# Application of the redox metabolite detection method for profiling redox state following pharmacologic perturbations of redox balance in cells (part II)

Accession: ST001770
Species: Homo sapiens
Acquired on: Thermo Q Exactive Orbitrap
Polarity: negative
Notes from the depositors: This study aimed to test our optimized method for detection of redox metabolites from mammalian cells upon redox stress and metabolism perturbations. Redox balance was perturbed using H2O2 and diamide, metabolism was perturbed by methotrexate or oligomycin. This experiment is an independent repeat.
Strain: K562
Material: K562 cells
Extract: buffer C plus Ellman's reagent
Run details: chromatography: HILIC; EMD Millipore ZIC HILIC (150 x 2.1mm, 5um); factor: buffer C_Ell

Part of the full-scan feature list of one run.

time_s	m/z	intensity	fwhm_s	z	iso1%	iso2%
660	519.191	1.0e5	19	-	-	-
661	629.252	1.1e5	26	1	33	-
661	469.030	1.1e5	11	-	-	-
661	273.025	9.4e4	19	-	-	-
661	74.994	7.0e4	11	-	-	-
661	584.939	6.6e4	12	2	41	-
662	533.206	1.2e5	19	1	29	-
663	135.024	2.7e5	9	-	-	-
663	151.040	9.9e4	76	-	-	-
663	424.043	8.2e4	25	-	-	-
663	335.158	7.1e4	11	-	-	-
663	416.041	6.6e4	10	-	-	-
663	369.977	5.9e4	9	-	-	-
663	323.029	5.7e4	14	-	-	-
665	152.987	5.2e5	11	-	-	-
665	438.983	4.8e5	12	1	16	-
665	272.000	4.0e5	13	-	-	-
665	115.077	3.8e5	123	-	-	-
665	304.983	2.1e5	29	-	-	-
665	536.960	2.0e5	11	1	25	-
665	546.503	1.9e5	12	2	37	-
665	456.993	1.8e5	11	1	19	-
665	168.013	9.9e4	94	-	-	-
665	735.990	8.6e4	13	-	-	-
665	453.022	8.4e4	9	-	-	-
665	145.051	7.4e4	94	-	-	-
665	440.999	7.2e4	24	-	-	-
665	187.098	6.9e4	9	-	-	-
665	72.993	6.9e4	46	-	-	-
665	549.939	6.8e4	18	-	-	-
665	547.222	6.4e4	16	1	32	-
665	149.097	6.2e4	11	-	-	-
665	111.020	5.9e4	30	-	-	-
668	415.037	3.9e5	16	-	-	-
668	135.035	2.8e5	22	-	-	-
668	135.025	2.6e5	13	-	-	-
668	308.979	2.2e5	10	-	-	-
668	587.032	2.1e5	12	1	14	-
668	135.034	1.9e5	11	-	-	-
668	568.057	1.6e5	15	1	18	-
668	565.095	1.5e5	13	-	-	-
668	387.093	1.5e5	9	-	-	-
668	271.105	1.3e5	7	-	-	-
668	155.000	1.2e5	9	-	-	-
668	135.012	5.8e4	15	-	-	-
669	685.011	2.6e5	12	1	24	-
669	328.938	1.0e5	21	-	-	-
670	189.052	3.5e5	15	-	-	-
670	320.048	1.4e5	16	1	27	-
670	157.012	1.0e5	37	-	-	-
670	782.989	9.4e4	9	-	-	-
670	309.507	8.8e4	9	-	-	-
670	335.017	6.3e4	12	-	-	-
670	154.015	6.2e4	24	-	-	-
670	211.002	6.2e4	15	-	-	-
670	98.967	6.2e4	50	-	-	-
670	437.019	5.7e4	11	-	-	-
671	536.069	2.1e5	13	1	17	-
672	91.022	9.8e5	11	-	-	-
672	326.974	2.2e5	34	-	-	-
672	742.072	2.2e5	13	1	24	-
672	228.997	2.1e5	35	-	-	-
672	362.052	1.8e5	12	1	13	-
672	527.066	1.8e5	14	-	-	-
672	122.025	7.6e4	46	-	-	-
672	104.035	6.5e4	13	-	-	-
674	143.108	6.7e5	63	-	-	-
674	105.019	6.2e5	17	-	-	-
674	425.040	2.5e5	35	1	11	-
674	178.051	1.8e5	13	-	-	-
674	417.022	1.3e5	24	-	-	-
674	332.063	1.0e5	14	-	-	-
674	121.041	7.8e4	96	-	-	-
674	171.067	6.8e4	28	-	-	-
674	185.155	6.2e4	65	-	-	-
674	185.082	6.0e4	44	-	-	-
676	349.055	2.9e5	20	1	10	-
676	426.956	2.8e5	33	1	22	-
676	766.023	1.3e5	11	-	-	-
676	346.949	6.9e4	27	-	-	-
676	92.022	6.4e4	52	-	-	-
676	169.124	6.2e4	17	-	-	-
676	454.977	5.7e4	7	-	-	-
678	467.045	6.9e5	11	1	17	4
678	519.053	6.5e5	9	1	13	4
678	563.115	5.3e5	8	1	19	5
678	378.982	2.9e5	12	1	9	-
678	199.001	1.3e5	13	-	-	-
678	788.005	1.1e5	13	-	-	-
678	132.030	9.7e4	20	-	-	-
678	175.036	8.6e4	11	-	-	-
678	639.014	8.5e4	6	-	-	-
678	574.938	7.9e4	14	-	-	-
678	541.034	7.3e4	9	-	-	-
678	368.009	6.6e4	11	-	-	-
678	435.056	5.7e4	12	-	-	-
680	425.082	3.0e5	13	1	15	-
680	415.006	5.9e4	11	-	-	-
681	489.077	7.8e5	10	1	14	4
681	445.016	5.8e5	11	1	12	4
